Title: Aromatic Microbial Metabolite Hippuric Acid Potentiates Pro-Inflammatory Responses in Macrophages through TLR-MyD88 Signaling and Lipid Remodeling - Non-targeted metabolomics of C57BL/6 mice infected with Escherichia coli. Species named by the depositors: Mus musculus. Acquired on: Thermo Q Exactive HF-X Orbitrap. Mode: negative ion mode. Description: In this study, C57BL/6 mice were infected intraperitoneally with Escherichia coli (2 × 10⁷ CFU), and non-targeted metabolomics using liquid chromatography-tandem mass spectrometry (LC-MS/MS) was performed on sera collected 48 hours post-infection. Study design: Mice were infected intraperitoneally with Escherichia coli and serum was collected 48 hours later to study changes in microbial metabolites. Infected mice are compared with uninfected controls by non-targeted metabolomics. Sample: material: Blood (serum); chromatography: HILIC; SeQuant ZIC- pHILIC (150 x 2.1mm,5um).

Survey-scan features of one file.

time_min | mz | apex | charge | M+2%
14.92 | 116.9284 | 2.0e6 | - | -
14.92 | 737.7880 | 1.3e5 | - | -
14.92 | 174.9702 | 1.2e5 | - | -
14.92 | 626.8404 | 9.8e4 | - | -
14.96 | 84.0091 | 2.6e6 | - | -
14.96 | 86.9747 | 1.9e6 | - | -
14.96 | 90.9713 | 4.9e5 | - | -
14.96 | 174.9750 | 1.9e5 | - | -
14.96 | 174.9430 | 1.3e5 | - | -
14.97 | 194.9058 | 2.0e6 | - | -
14.97 | 166.9936 | 9.4e5 | - | -
14.97 | 174.9522 | 5.9e5 | - | -
14.97 | 452.8438 | 1.5e5 | - | -
14.99 | 93.0345 | 5.3e6 | - | -
14.99 | 143.1076 | 4.7e6 | - | -
14.99 | 115.0764 | 4.5e6 | - | -
14.99 | 93.0013 | 1.0e6 | - | -
15.01 | 78.9590 | 1.4e6 | - | -
15.01 | 372.8903 | 1.2e6 | - | -
15.03 | 84.0090 | 2.7e6 | - | -
15.03 | 334.8488 | 5.7e5 | - | -
15.03 | 746.8002 | 9.7e4 | - | -
15.09 | 94.9806 | 5.3e6 | - | -
15.09 | 174.9636 | 2.1e5 | - | -
15.11 | 134.9233 | 1.2e5 | - | -
15.13 | 116.9284 | 1.9e6 | - | -
15.13 | 350.9330 | 1.7e5 | - | -
15.13 | 156.9498 | 1.6e5 | - | -
15.14 | 84.0091 | 2.6e6 | - | -
15.14 | 74.9937 | 3.6e5 | - | -
15.20 | 78.9588 | 1.2e6 | - | -
15.24 | 196.9386 | 1.6e6 | - | -
15.26 | 648.8193 | 1.0e5 | - | -
15.28 | 274.8908 | 1.0e5 | - | -
15.29 | 129.0921 | 2.2e6 | - | -
15.29 | 156.9421 | 1.3e5 | - | -
15.31 | 78.9590 | 1.3e6 | - | -
15.37 | 157.1233 | 4.9e6 | - | -
15.37 | 143.1076 | 4.2e6 | - | -
15.39 | 93.0345 | 5.0e6 | - | -
15.39 | 87.0451 | 3.3e6 | - | -
15.39 | 174.9522 | 5.3e5 | - | -
15.41 | 73.0295 | 2.3e6 | - | -
15.41 | 86.9747 | 1.6e6 | - | -
15.41 | 174.9531 | 5.0e5 | - | -
15.41 | 230.9142 | 2.5e5 | - | -
15.43 | 116.9285 | 1.9e6 | - | -
15.43 | 350.9100 | 1.4e5 | - | -
15.46 | 157.1233 | 4.8e6 | - | -
15.46 | 590.8108 | 9.5e4 | - | -
15.48 | 84.0091 | 2.5e6 | - | -
15.48 | 174.9611 | 6.1e5 | - | -
15.48 | 352.8593 | 4.8e5 | - | -
15.48 | 216.9253 | 3.6e5 | - | -
15.50 | 143.1076 | 4.3e6 | - | -
15.50 | 87.0451 | 3.3e6 | - | -
15.50 | 234.9359 | 6.0e5 | - | -
15.50 | 350.9336 | 1.6e5 | - | -
15.50 | 211.1340 | 1.5e5 | - | -
15.50 | 174.9650 | 1.2e5 | - | -
15.52 | 78.9590 | 1.2e6 | - | -
15.54 | 93.0345 | 5.0e6 | - | -
15.54 | 156.9497 | 1.6e5 | - | -
15.56 | 374.8787 | 5.8e5 | - | -
15.56 | 156.9438 | 3.9e5 | - | -
15.56 | 713.8391 | 1.0e5 | - | -
15.58 | 143.1076 | 4.2e6 | - | -
15.58 | 157.9493 | 2.0e5 | - | -
15.60 | 86.9747 | 1.8e6 | - | -
15.60 | 192.9113 | 1.1e5 | - | -
15.62 | 101.0607 | 4.3e6 | - | -
15.62 | 129.0920 | 2.3e6 | - | -
15.62 | 174.9370 | 1.8e5 | - | -
15.63 | 84.0091 | 2.6e6 | - | -
15.63 | 73.0294 | 2.4e6 | - | -
15.63 | 196.9386 | 2.3e6 | - | -
15.63 | 78.9590 | 1.3e6 | - | -
15.63 | 174.9521 | 6.1e5 | - | -
15.63 | 174.9530 | 5.6e5 | - | -
15.63 | 570.8363 | 2.5e5 | - | -
15.65 | 174.9749 | 2.0e5 | - | -
15.67 | 100.9855 | 8.9e5 | - | -
15.67 | 428.8223 | 9.5e4 | - | -
15.69 | 548.8671 | 1.3e6 | - | -
15.69 | 312.9009 | 2.3e5 | - | -
15.69 | 294.8901 | 1.7e5 | - | -
15.69 | 396.8606 | 1.1e5 | - | -
15.69 | 274.9159 | 9.7e4 | - | -
15.71 | 157.1233 | 4.7e6 | - | -
15.71 | 121.0294 | 3.7e6 | - | -
15.71 | 234.9235 | 2.3e6 | - | -
15.71 | 372.9025 | 2.2e6 | 1 | 2
15.71 | 89.0244 | 9.7e5 | - | -
15.71 | 570.8491 | 8.7e5 | - | -
15.71 | 144.9754 | 8.7e5 | - | -
15.71 | 394.8723 | 4.9e5 | 1 | -
15.71 | 94.9929 | 2.2e5 | - | -
15.71 | 746.8148 | 1.7e5 | - | -
15.71 | 416.8544 | 1.7e5 | 1 | -
15.71 | 272.8834 | 1.6e5 | - | -
15.71 | 592.8183 | 1.1e5 | - | -
15.73 | 115.0764 | 4.2e6 | - | -
15.73 | 143.1077 | 4.2e6 | - | -
15.73 | 129.0920 | 2.3e6 | - | -
15.73 | 394.8845 | 1.6e6 | - | -
15.73 | 768.7969 | 1.2e5 | - | -
15.73 | 306.8964 | 1.2e5 | - | -
15.73 | 405.8695 | 1.1e5 | - | -
15.73 | 790.7782 | 1.1e5 | - | -
15.73 | 436.8410 | 1.1e5 | - | -
15.73 | 306.9023 | 9.8e4 | - | -
15.73 | 438.8361 | 9.6e4 | - | -
15.75 | 416.8668 | 1.6e6 | - | -
15.75 | 592.8313 | 6.2e5 | - | -
15.75 | 614.8134 | 5.3e5 | - | -
15.75 | 256.9057 | 1.0e5 | - | -
15.75 | 516.8259 | 9.8e4 | - | -
15.77 | 438.8487 | 8.6e5 | - | -
15.77 | 636.7956 | 4.4e5 | - | -
15.77 | 117.9286 | 2.7e5 | - | -
15.77 | 427.8582 | 2.5e5 | - | -
15.77 | 328.8784 | 1.9e5 | - | -
15.77 | 350.8601 | 1.8e5 | - | -
15.77 | 548.8141 | 1.4e5 | - | -
15.77 | 339.8691 | 1.2e5 | - | -
15.79 | 84.0091 | 2.4e6 | - | -
15.79 | 162.9600 | 2.2e6 | - | -
15.79 | 460.8310 | 7.5e5 | - | -
15.79 | 403.8489 | 3.6e5 | - | -
15.79 | 392.8580 | 3.1e5 | - | -
15.79 | 291.8993 | 2.7e5 | - | -
15.79 | 482.8133 | 2.2e5 | - | -
15.79 | 471.8225 | 2.2e5 | - | -
15.79 | 478.8411 | 2.2e5 | - | -
15.79 | 680.7609 | 2.0e5 | - | -
15.79 | 500.8235 | 2.0e5 | - | -
15.79 | 339.8753 | 1.6e5 | - | -
15.79 | 702.7416 | 1.5e5 | - | -
15.79 | 328.8845 | 1.4e5 | - | -
15.79 | 302.8838 | 1.4e5 | - | -
15.79 | 282.8937 | 1.4e5 | - | -
15.79 | 282.8874 | 1.1e5 | - | -
15.79 | 317.8933 | 1.0e5 | - | -
15.79 | 388.8518 | 1.0e5 | - | -
15.79 | 350.8664 | 1.0e5 | - | -
15.79 | 570.7952 | 9.5e4 | - | -
15.80 | 116.9285 | 2.6e6 | - | -
15.80 | 346.8669 | 8.2e5 | - | -
15.80 | 335.8759 | 4.7e5 | - | -
15.80 | 456.8314 | 4.1e5 | - | -
15.80 | 467.8224 | 3.3e5 | - | -
15.80 | 366.8632 | 2.6e5 | - | -
15.80 | 520.8047 | 2.6e5 | - | -
15.80 | 535.7953 | 2.2e5 | - | -
15.80 | 544.8131 | 2.2e5 | - | -
15.80 | 566.7951 | 2.2e5 | - | -
15.80 | 414.8402 | 2.0e5 | - | -
15.80 | 423.8456 | 1.8e5 | - | -
15.80 | 355.8659 | 1.8e5 | - | -
15.80 | 359.8721 | 1.7e5 | - | -
15.80 | 524.8046 | 1.7e5 | - | -
15.80 | 441.8331 | 1.5e5 | - | -
15.80 | 408.8476 | 1.0e5 | - | -
15.82 | 122.9675 | 3.7e6 | - | -
15.82 | 194.9058 | 2.2e6 | - | -
15.82 | 96.9697 | 9.1e5 | - | -
15.82 | 399.8491 | 8.9e5 | - | -
15.82 | 452.8315 | 8.6e5 | - | -
15.82 | 388.8582 | 6.6e5 | - | -
15.82 | 419.8455 | 6.2e5 | - | -
15.82 | 478.8131 | 3.3e5 | - | -
15.82 | 584.7776 | 3.2e5 | - | -
15.82 | 531.7954 | 3.2e5 | - | -
15.82 | 195.9058 | 3.0e5 | - | -
15.82 | 604.7741 | 2.3e5 | - | -
15.82 | 637.7602 | 1.9e5 | - | -
15.82 | 415.8522 | 1.6e5 | - | -
15.82 | 672.7605 | 1.4e5 | - | -
15.82 | 610.7595 | 1.4e5 | - | -
15.82 | 551.7916 | 1.3e5 | - | -
15.82 | 573.7871 | 1.3e5 | - | -
15.82 | 114.9340 | 1.1e5 | - | -
15.84 | 184.9679 | 2.1e6 | - | -
15.84 | 472.8276 | 7.9e5 | - | -
15.84 | 558.7959 | 7.7e5 | - | -
15.84 | 505.8137 | 6.0e5 | - | -
15.84 | 525.8100 | 5.4e5 | - | -
15.84 | 631.7749 | 4.5e5 | - | -
15.84 | 611.7783 | 4.2e5 | - | -
15.84 | 600.7879 | 3.2e5 | - | -
15.84 | 770.7261 | 3.1e5 | - | -
15.84 | 717.7439 | 2.5e5 | - | -
15.84 | 578.7922 | 2.5e5 | - | -
15.84 | 172.9578 | 2.4e5 | - | -
15.84 | 684.7567 | 2.2e5 | - | -
15.84 | 612.1181 | 1.8e5 | - | -
15.84 | 329.8843 | 1.8e5 | - | -
15.84 | 377.8671 | 1.5e5 | - | -
15.84 | 362.8703 | 1.4e5 | - | -
15.84 | 468.8332 | 1.2e5 | - | -
